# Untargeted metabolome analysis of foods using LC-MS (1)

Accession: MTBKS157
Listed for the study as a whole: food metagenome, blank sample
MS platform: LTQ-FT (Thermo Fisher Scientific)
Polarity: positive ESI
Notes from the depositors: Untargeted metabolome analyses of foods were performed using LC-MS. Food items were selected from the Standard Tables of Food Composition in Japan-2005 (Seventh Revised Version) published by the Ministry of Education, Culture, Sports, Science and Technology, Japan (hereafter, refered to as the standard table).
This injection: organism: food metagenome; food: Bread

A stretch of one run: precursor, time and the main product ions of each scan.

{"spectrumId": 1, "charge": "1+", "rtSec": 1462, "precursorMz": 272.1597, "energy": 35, "peak_mz": [126.949,154.883,215.166,226.026,254.053,255.155], "I": [20.7,100.0,6.4,15.0,53.7,12.9]}

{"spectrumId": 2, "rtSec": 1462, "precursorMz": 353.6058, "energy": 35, "peak_mz": [118.050,183.013,247.048,272.769,307.260,324.297,326.885,330.443,335.008,336.238,337.542,341.085,342.909,344.654], "I": [10.4,4.3,5.5,7.5,6.1,6.6,19.2,32.7,23.9,5.1,27.9,100.0,5.0,50.4]}

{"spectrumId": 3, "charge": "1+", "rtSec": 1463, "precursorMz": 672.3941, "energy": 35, "peak_mz": [282.124,361.418,385.360,392.360,572.465,623.502,626.955,636.237,655.529,659.332], "I": [20.2,5.6,17.5,7.4,17.9,14.0,24.5,17.8,7.9,100.0]}

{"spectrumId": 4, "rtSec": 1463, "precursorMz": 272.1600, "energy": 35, "peak_mz": [127.028,155.026,225.888,254.003,255.166], "I": [25.2,100.0,16.5,71.0,9.6]}

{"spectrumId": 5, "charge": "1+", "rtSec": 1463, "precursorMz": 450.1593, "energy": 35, "peak_mz": [247.311,271.027,345.688,364.358,365.959,404.317,405.749,418.662,423.455,432.330,433.239,438.909,440.172,441.773], "I": [18.6,19.3,27.1,12.2,10.4,8.6,9.2,14.2,13.4,92.3,100.0,16.0,40.2,30.9]}

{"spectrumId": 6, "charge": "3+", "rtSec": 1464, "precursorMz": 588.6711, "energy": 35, "peak_mz": [425.781,470.281,507.094,519.459,543.920,544.639,549.852,550.694,577.282,623.610,647.233,759.622,760.618,1686.502], "I": [14.2,9.1,24.2,12.1,33.4,17.7,100.0,11.4,10.2,19.2,52.2,41.7,30.2,20.9]}

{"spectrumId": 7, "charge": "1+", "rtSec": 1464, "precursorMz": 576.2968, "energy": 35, "peak_mz": [254.060,298.851,325.094,342.888,374.356,392.128,394.263,402.281,409.191,412.076,430.360,540.104,550.090,558.410], "I": [18.6,12.8,12.2,33.0,14.1,29.2,31.9,16.5,16.1,52.3,47.9,16.7,31.7,100.0]}

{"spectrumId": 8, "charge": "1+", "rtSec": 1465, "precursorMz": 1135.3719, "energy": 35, "peak_mz": [418.259,424.075], "I": [100.0,20.1]}

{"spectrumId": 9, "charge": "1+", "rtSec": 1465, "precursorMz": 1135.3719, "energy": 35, "peak_mz": [354.055,719.323,727.364,850.328,936.332,977.488], "I": [45.5,20.0,39.3,81.8,96.1,100.0]}

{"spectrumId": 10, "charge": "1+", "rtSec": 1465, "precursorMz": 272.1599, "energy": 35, "peak_mz": [127.052,154.902,225.796,227.177,241.934,254.109,255.298], "I": [15.7,100.0,21.6,3.4,3.1,57.8,12.2]}

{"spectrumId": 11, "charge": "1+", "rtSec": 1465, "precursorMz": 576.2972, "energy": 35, "peak_mz": [234.114,299.096,305.107,325.159,342.999,374.242,392.194,394.060,402.218,412.184,430.272,522.390,540.305,558.289], "I": [13.7,12.1,12.6,13.9,10.9,17.9,29.4,20.5,9.5,65.9,100.0,8.5,15.8,100.0]}

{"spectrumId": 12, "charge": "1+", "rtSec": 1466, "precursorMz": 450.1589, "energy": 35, "peak_mz": [271.102,288.260,331.753,352.251,361.710,407.183,413.853,417.306,432.384,433.028,437.353], "I": [17.3,3.4,4.5,3.1,5.5,3.5,9.9,9.1,24.4,100.0,3.3]}

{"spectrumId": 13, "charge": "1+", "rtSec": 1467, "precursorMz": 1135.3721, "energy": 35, "peak_mz": [612.041,1020.224], "I": [60.1,100.0]}

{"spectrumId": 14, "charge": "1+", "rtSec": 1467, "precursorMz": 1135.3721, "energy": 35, "peak_mz": [500.246,690.837], "I": [36.7,100.0]}

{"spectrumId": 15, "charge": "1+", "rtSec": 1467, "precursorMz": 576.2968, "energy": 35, "peak_mz": [234.139,254.132,280.989,298.864,325.137,343.194,374.164,392.229,394.082,412.259,430.174,523.361,540.456,558.405], "I": [18.4,8.8,7.7,12.0,17.3,12.5,13.0,36.4,14.8,41.6,74.3,13.1,16.9,100.0]}

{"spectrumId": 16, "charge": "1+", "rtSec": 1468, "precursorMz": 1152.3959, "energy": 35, "peak_mz": [455.060,1088.634], "I": [77.5,100.0]}

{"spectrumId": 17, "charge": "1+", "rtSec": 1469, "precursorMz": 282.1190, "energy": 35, "peak_mz": [135.936], "I": [100.0]}

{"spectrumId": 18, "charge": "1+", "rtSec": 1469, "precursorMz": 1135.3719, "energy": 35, "peak_mz": [396.091,536.359,972.076,1091.549,1107.793], "I": [64.1,46.9,100.0,88.3,84.6]}

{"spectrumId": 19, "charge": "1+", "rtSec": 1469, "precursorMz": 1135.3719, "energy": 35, "peak_mz": [839.251,912.219,1108.897], "I": [67.6,30.8,100.0]}

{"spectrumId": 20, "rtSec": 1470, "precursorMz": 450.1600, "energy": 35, "peak_mz": [271.009,286.281,324.233,350.040,416.815,418.683,429.342,431.680,432.910,438.712], "I": [5.1,4.2,5.6,9.3,4.8,5.1,6.1,37.0,100.0,26.0]}

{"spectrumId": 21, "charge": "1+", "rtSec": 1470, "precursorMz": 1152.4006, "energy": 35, "peak_mz": [564.315,1024.564], "I": [18.6,100.0]}

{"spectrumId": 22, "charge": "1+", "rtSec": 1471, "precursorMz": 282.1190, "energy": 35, "peak_mz": [135.935], "I": [100.0]}

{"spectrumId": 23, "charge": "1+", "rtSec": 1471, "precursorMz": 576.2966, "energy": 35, "peak_mz": [234.112,325.130,343.094,374.149,392.135,394.108,412.143,413.192,430.213,431.272,540.169,541.409,558.266,559.379], "I": [18.5,24.9,18.9,24.9,37.4,23.2,59.9,13.5,95.7,27.7,15.6,16.7,100.0,51.3]}

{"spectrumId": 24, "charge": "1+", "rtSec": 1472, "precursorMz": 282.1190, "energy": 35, "peak_mz": [135.874,136.957,138.100,152.031,249.117,261.133,267.119], "I": [42.7,15.2,13.2,49.8,38.9,4.1,100.0]}

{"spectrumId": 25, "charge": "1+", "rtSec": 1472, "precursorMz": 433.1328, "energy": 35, "peak_mz": [144.111,179.020,271.010,272.048,287.356,305.111,308.178,350.418,359.197,389.305,398.160,416.118,423.520,424.905], "I": [6.8,43.4,21.7,28.3,9.3,57.7,100.0,9.5,27.1,24.3,21.0,60.0,11.3,8.0]}

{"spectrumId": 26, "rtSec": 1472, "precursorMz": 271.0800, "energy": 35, "peak_mz": [127.067,164.938,241.080,243.026,252.986], "I": [19.1,3.7,34.8,9.2,100.0]}

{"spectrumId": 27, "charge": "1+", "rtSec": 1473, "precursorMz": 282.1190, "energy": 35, "peak_mz": [135.964], "I": [100.0]}

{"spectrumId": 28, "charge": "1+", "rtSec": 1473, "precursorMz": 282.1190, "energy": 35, "peak_mz": [136.003,137.062,138.000,151.978,248.972,266.944], "I": [18.9,7.5,8.4,23.0,37.7,100.0]}

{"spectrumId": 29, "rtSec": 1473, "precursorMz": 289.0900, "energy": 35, "peak_mz": [147.073,185.072,189.056,229.140,234.091,260.289,266.039,271.176,275.909,279.862], "I": [5.1,14.0,100.0,5.9,10.4,4.0,4.4,43.5,4.1,97.7]}

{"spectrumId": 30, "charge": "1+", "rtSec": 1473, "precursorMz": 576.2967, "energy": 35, "peak_mz": [234.152,298.951,325.153,343.155,392.187,394.093,412.171,413.300,430.208,431.272,540.346,541.423,558.289,559.259], "I": [22.5,12.3,21.2,17.1,30.5,24.5,59.1,14.9,100.0,15.2,15.6,10.9,94.2,31.7]}

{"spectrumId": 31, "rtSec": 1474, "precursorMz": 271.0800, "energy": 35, "peak_mz": [126.875,144.943,165.003,234.865,240.967,243.117,253.027], "I": [41.4,3.4,6.3,4.0,49.7,9.7,100.0]}

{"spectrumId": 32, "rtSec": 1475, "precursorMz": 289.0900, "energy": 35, "peak_mz": [156.965,185.056,185.899,189.108,201.198,234.212,243.197,257.985,271.039,279.965], "I": [3.6,3.6,3.3,97.5,3.1,6.7,10.5,6.3,100.0,91.1]}

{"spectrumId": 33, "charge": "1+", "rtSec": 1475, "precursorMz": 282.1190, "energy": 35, "peak_mz": [135.973,136.991,152.056,248.997,267.022], "I": [17.9,9.7,24.6,44.6,100.0]}

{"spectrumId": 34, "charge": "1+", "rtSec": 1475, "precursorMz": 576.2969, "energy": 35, "peak_mz": [234.167,299.049,325.123,343.067,392.282,394.177,412.123,413.220,430.213,431.223,523.195,540.290,558.291,559.334], "I": [25.4,16.8,26.2,21.3,37.1,25.6,48.4,20.0,100.0,23.8,13.9,14.5,99.3,40.1]}

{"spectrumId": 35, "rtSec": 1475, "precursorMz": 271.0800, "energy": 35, "peak_mz": [126.974,165.001,225.116,241.037,243.057,253.042], "I": [35.8,3.9,3.1,51.3,6.8,100.0]}

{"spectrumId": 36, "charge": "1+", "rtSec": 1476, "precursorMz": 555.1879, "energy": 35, "peak_mz": [226.158,289.126,457.359,481.711,488.372,510.080,512.444,527.517,536.284,537.224,541.309,542.911,544.071,546.690], "I": [11.4,100.0,7.9,15.2,32.2,12.3,7.8,23.1,12.6,15.5,14.9,25.6,48.4,29.0]}

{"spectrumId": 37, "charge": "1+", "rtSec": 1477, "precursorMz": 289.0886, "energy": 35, "peak_mz": [171.030,185.010,188.949,233.966,260.904,271.075,279.750], "I": [7.1,3.7,100.0,3.6,5.3,61.3,34.2]}

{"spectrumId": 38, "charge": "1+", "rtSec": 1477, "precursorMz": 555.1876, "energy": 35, "peak_mz": [289.104,333.228,436.281,455.417,498.933,503.395,509.471,528.476,529.385,536.314,537.267,539.727,541.432,545.795], "I": [100.0,9.1,6.1,5.2,13.4,5.7,5.7,7.5,20.4,5.6,10.9,5.8,5.7,22.5]}

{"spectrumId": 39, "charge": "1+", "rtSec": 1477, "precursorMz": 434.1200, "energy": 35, "peak_mz": [143.836,161.895,178.931,252.906,270.991,272.082,304.996,308.161,350.147,359.254,380.381,389.267,398.165,416.152], "I": [4.7,9.8,65.8,5.2,15.2,33.4,69.8,100.0,17.0,14.3,4.9,21.6,29.0,60.1]}

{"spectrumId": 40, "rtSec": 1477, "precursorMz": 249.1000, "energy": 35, "peak_mz": [114.890,116.869,130.912,133.039,149.034,172.992,174.953,202.759,230.993], "I": [15.6,6.0,32.8,3.9,83.1,43.0,4.4,4.4,100.0]}

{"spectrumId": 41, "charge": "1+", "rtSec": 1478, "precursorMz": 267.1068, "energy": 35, "peak_mz": [97.032,120.038,155.201,177.038,205.133,207.070,211.072,220.938,223.982,239.225,243.815,249.125,250.752], "I": [3.6,10.4,3.0,10.5,3.8,8.9,12.6,8.1,16.9,3.1,4.0,100.0,7.6]}

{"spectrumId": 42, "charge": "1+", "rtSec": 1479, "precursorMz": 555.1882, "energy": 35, "peak_mz": [289.163,355.929,433.770,455.199,470.218,497.761,509.223,510.100,519.127,536.771,537.553,542.708,544.274,546.505], "I": [100.0,4.0,4.5,5.6,5.1,6.3,5.1,5.9,6.0,11.9,6.3,10.8,5.4,20.4]}

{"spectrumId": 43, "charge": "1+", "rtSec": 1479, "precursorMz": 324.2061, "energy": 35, "peak_mz": [212.065,268.172], "I": [3.6,100.0]}

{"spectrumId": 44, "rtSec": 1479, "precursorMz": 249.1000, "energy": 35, "peak_mz": [114.961,130.977,148.956,173.004,230.999], "I": [7.2,35.7,69.9,26.0,100.0]}

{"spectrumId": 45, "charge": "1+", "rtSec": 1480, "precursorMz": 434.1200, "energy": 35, "peak_mz": [178.973,232.738,271.035,272.216,304.858,308.157,347.869,350.334,359.356,389.314,398.142,416.270,420.273,425.015], "I": [52.4,3.9,6.9,5.7,57.7,100.0,6.8,9.1,5.9,19.4,27.0,62.4,9.1,15.0]}

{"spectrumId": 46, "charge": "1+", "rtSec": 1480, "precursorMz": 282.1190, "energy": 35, "peak_mz": [135.936,136.987,150.924,185.000,237.173,241.838,247.132], "I": [100.0,74.6,12.0,3.5,3.8,9.5,4.3]}

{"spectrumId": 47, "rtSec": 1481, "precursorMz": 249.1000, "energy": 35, "peak_mz": [115.033,130.981,148.929,173.011,174.893,230.999], "I": [5.5,46.1,76.3,20.4,4.8,100.0]}

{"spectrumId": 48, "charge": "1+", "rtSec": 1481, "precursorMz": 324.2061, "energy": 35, "peak_mz": [212.139,268.178], "I": [3.8,100.0]}

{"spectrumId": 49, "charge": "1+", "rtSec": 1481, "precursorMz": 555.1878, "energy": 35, "peak_mz": [289.092,290.075,393.260,424.390,446.031,495.149,498.458,507.874,522.194,528.017,537.729,538.645,544.127,546.965], "I": [84.9,45.8,17.0,53.1,31.7,93.1,25.1,18.7,54.7,25.9,46.7,100.0,34.5,21.1]}

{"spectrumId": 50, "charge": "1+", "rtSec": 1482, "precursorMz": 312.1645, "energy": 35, "peak_mz": [180.072,249.077,267.052,270.826,276.981,292.812,294.116,295.180,302.784,306.283], "I": [20.2,100.0,23.3,5.0,4.8,8.5,9.5,30.2,6.1,3.1]}

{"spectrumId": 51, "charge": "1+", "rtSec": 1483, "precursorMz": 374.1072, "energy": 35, "peak_mz": [124.000,180.004,198.012], "I": [7.1,4.8,100.0]}

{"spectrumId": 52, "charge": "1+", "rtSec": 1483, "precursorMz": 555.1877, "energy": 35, "peak_mz": [243.115,289.257,290.138,361.320,450.384,499.799,506.787,516.979,519.989,537.149,538.177,542.697,544.282,547.115], "I": [15.6,68.5,100.0,12.6,25.7,11.0,15.0,15.3,18.6,10.8,14.5,37.4,20.8,9.7]}

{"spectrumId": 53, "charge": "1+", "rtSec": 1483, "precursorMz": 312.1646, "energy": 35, "peak_mz": [180.046,197.118,249.114,266.977,276.016,276.999,292.189,293.967,295.109], "I": [26.4,3.8,100.0,43.5,5.7,4.9,4.0,8.0,67.7]}

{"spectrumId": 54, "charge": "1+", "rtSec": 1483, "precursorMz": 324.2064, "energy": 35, "peak_mz": [212.019,268.172,306.984], "I": [3.1,100.0,3.5]}

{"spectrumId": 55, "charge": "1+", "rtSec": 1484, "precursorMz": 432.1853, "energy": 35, "peak_mz": [166.071,249.137,342.027,375.660,412.196,413.423,414.238,422.818], "I": [100.0,10.1,4.6,5.7,5.1,5.0,5.8,3.6]}

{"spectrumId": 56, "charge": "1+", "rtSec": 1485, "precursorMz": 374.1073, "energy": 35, "peak_mz": [123.938,180.043,198.031], "I": [6.3,4.0,100.0]}

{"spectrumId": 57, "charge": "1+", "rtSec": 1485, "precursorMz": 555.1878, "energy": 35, "peak_mz": [289.068,290.202,390.749,477.224,484.968,495.482,509.331,514.741,520.517,537.618,538.565,544.088,546.590,547.502], "I": [49.2,100.0,8.1,15.0,10.1,18.6,8.1,18.2,12.0,72.0,17.2,51.5,31.9,50.8]}

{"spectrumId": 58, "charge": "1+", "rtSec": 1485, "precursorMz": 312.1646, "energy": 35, "peak_mz": [180.120,249.038,266.971,270.972,277.080,294.029,295.173], "I": [13.0,100.0,31.1,3.2,5.9,11.9,44.7]}

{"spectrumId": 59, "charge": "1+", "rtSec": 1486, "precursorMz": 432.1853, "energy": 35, "peak_mz": [131.066,166.110,249.156,341.860,396.315,413.354,414.383], "I": [3.4,100.0,13.3,6.0,6.8,3.5,10.2]}

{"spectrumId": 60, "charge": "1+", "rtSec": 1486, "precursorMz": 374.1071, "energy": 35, "peak_mz": [124.028,180.082,198.047,356.293], "I": [6.7,7.8,100.0,4.2]}

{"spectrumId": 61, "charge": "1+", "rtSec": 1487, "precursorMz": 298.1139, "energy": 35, "peak_mz": [152.001,166.017,248.996,266.938,280.101], "I": [7.5,100.0,68.0,5.4,3.1]}

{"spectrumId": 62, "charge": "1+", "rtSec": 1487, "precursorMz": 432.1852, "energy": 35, "peak_mz": [166.019,249.061,266.965,342.064,347.967,414.098,423.128], "I": [100.0,17.7,7.0,3.0,6.2,3.9,4.7]}

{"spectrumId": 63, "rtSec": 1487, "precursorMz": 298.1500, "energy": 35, "peak_mz": [152.015,166.088,249.028,267.035], "I": [6.5,100.0,71.5,4.5]}

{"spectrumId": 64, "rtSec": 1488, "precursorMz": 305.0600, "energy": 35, "peak_mz": [100.932,147.081,172.955,175.101,204.932,227.075,234.806,243.202,258.276,259.005,264.030,287.106,288.095,295.908], "I": [9.3,6.9,6.7,13.0,35.8,7.4,7.1,9.2,13.0,70.1,13.9,100.0,17.5,7.8]}

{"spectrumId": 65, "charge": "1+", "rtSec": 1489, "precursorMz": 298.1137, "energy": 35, "peak_mz": [152.036,166.037,249.031,266.896,280.048], "I": [12.6,100.0,57.0,4.8,3.4]}

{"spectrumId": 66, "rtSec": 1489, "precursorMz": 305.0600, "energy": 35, "peak_mz": [122.966,205.014,257.140,257.992,259.118,263.978,277.172,287.112,295.064], "I": [9.5,96.9,13.6,9.5,100.0,24.0,12.8,89.8,59.5]}

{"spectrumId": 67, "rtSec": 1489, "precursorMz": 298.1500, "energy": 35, "peak_mz": [152.006,166.033,249.014,266.976], "I": [13.3,100.0,61.3,3.7]}

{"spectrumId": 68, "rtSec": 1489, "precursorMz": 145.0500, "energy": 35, "peak_mz": [98.905,126.975], "I": [32.3,100.0]}

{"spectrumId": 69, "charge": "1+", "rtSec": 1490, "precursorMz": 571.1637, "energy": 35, "peak_mz": [305.147,354.175,371.318,446.726,457.363,471.086,480.424,482.733,487.266,513.186,535.068,541.970,552.628,553.341], "I": [24.7,8.1,55.4,11.1,7.8,100.0,7.1,13.1,7.2,25.2,17.3,19.1,7.8,65.4]}

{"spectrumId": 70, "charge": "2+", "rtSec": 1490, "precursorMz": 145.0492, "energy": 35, "peak_mz": [98.895,126.923], "I": [31.4,100.0]}

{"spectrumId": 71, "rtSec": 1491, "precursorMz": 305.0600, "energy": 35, "peak_mz": [172.039,202.187,205.040,212.238,229.026,230.788,245.277,251.078,258.763,276.066,286.046,287.067,288.083,292.800], "I": [16.4,13.9,77.8,19.5,19.9,19.0,20.7,51.8,100.0,17.6,40.4,73.5,37.4,16.0]}

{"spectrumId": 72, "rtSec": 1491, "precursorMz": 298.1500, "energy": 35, "peak_mz": [151.932,166.081,249.034,266.892], "I": [26.2,100.0,55.7,4.2]}

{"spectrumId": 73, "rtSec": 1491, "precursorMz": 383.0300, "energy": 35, "peak_mz": [115.902,203.124,212.887,229.034,253.096,263.075,291.031,337.022,342.041,347.164,351.104,360.074,364.316,365.223], "I": [22.1,12.5,11.7,8.8,29.3,9.3,28.6,20.9,100.0,27.1,32.4,9.8,50.2,83.7]}

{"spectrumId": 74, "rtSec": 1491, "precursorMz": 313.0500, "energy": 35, "peak_mz": [179.992,186.950,249.051,250.165,267.091,277.141,295.034], "I": [3.0,3.2,32.0,5.5,55.4,10.6,100.0]}

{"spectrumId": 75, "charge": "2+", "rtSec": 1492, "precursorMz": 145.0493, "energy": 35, "peak_mz": [98.987,126.880], "I": [32.7,100.0]}

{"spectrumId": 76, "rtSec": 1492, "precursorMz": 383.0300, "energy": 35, "peak_mz": [221.052,253.287,291.135,322.900,335.757,342.080,346.855,351.693,361.340,364.192,365.095,367.938,372.720,374.209], "I": [38.0,52.5,100.0,38.0,45.3,84.9,65.8,40.0,58.2,74.1,91.0,34.4,28.4,52.5]}

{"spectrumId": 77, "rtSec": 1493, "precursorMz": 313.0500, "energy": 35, "peak_mz": [187.097,249.119,250.103,267.062,269.031,277.139,295.124], "I": [3.2,15.2,6.7,61.5,3.1,11.4,100.0]}

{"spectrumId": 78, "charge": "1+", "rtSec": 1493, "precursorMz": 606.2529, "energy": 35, "peak_mz": [246.003,333.061,339.995,357.176,360.949,374.262,391.141,445.049,469.996,473.197,487.062,560.457,589.332,594.871], "I": [3.2,3.3,3.2,13.0,16.1,27.2,3.7,12.8,8.1,100.0,5.3,8.0,3.4,10.1]}

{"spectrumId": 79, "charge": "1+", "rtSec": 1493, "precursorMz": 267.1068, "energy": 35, "peak_mz": [130.049,140.959,179.037,204.964,210.989,222.886,226.203,230.985,237.178,239.105,242.177,244.075,249.197,258.123], "I": [10.1,5.0,5.7,4.9,8.2,4.1,9.1,3.7,7.2,18.7,13.1,3.6,100.0,6.0]}

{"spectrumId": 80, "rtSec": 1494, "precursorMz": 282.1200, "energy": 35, "peak_mz": [135.966,149.997], "I": [13.0,100.0]}

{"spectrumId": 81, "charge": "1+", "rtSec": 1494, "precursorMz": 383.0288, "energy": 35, "peak_mz": [235.136,253.065,279.186,283.119,291.152,316.235,332.758,342.071,344.715,363.667,364.820,369.663,371.022,374.017], "I": [8.8,26.8,10.6,8.8,22.8,17.7,21.5,100.0,25.0,21.3,51.8,11.3,39.4,45.5]}

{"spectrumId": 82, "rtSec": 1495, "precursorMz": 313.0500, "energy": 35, "peak_mz": [186.965,248.988,250.123,267.099,269.071,277.076,285.087,295.037], "I": [5.5,24.8,6.9,60.2,5.4,10.4,4.2,100.0]}

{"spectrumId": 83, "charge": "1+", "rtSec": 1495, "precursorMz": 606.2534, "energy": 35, "peak_mz": [245.991,361.080,374.142,473.268,553.085,588.475,589.365,590.528,593.723,594.605,595.596], "I": [7.5,6.7,36.1,100.0,3.1,13.1,3.0,3.3,4.6,3.8,6.2]}

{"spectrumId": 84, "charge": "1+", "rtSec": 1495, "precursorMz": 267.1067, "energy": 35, "peak_mz": [130.023,140.867,151.028,172.788,191.031,196.991,221.172,225.114,226.081,230.985,239.206,248.988,250.256,259.310], "I": [7.8,10.4,7.3,5.6,7.7,11.4,14.9,20.8,13.0,11.7,6.6,100.0,16.2,16.9]}

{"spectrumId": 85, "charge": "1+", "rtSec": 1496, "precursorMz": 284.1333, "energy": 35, "peak_mz": [150.110,152.022,248.994,266.889], "I": [3.1,7.7,87.6,100.0]}

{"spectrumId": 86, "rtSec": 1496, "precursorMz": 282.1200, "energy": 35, "peak_mz": [135.964,149.980], "I": [9.9,100.0]}

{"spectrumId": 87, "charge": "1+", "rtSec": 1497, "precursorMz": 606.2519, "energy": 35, "peak_mz": [246.013,357.043,361.077,374.165,456.119,473.258,535.221,588.317,589.210], "I": [3.5,4.2,3.7,33.3,8.5,100.0,3.9,10.8,8.6]}

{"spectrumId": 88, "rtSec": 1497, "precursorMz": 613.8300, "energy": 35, "peak_mz": [311.343,451.066,458.453,489.180,491.422,513.263,513.962,554.861,565.053,577.130,581.555,595.268,596.315,605.628], "I": [28.1,73.6,81.6,24.5,33.5,33.8,23.9,100.0,26.3,50.2,37.1,63.9,23.3,28.9]}

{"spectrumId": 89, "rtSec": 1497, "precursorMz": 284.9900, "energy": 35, "peak_mz": [150.090,151.954,243.970,248.892,250.110,266.267,267.027,267.900], "I": [5.2,4.9,100.0,12.4,5.6,9.0,14.5,6.3]}

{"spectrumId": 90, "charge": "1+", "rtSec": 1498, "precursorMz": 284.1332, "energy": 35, "peak_mz": [149.972,151.028,151.983,249.132,265.292,266.893], "I": [8.2,8.0,11.9,83.9,5.0,100.0]}

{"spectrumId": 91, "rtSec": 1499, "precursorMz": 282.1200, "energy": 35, "peak_mz": [135.968,149.965], "I": [7.8,100.0]}
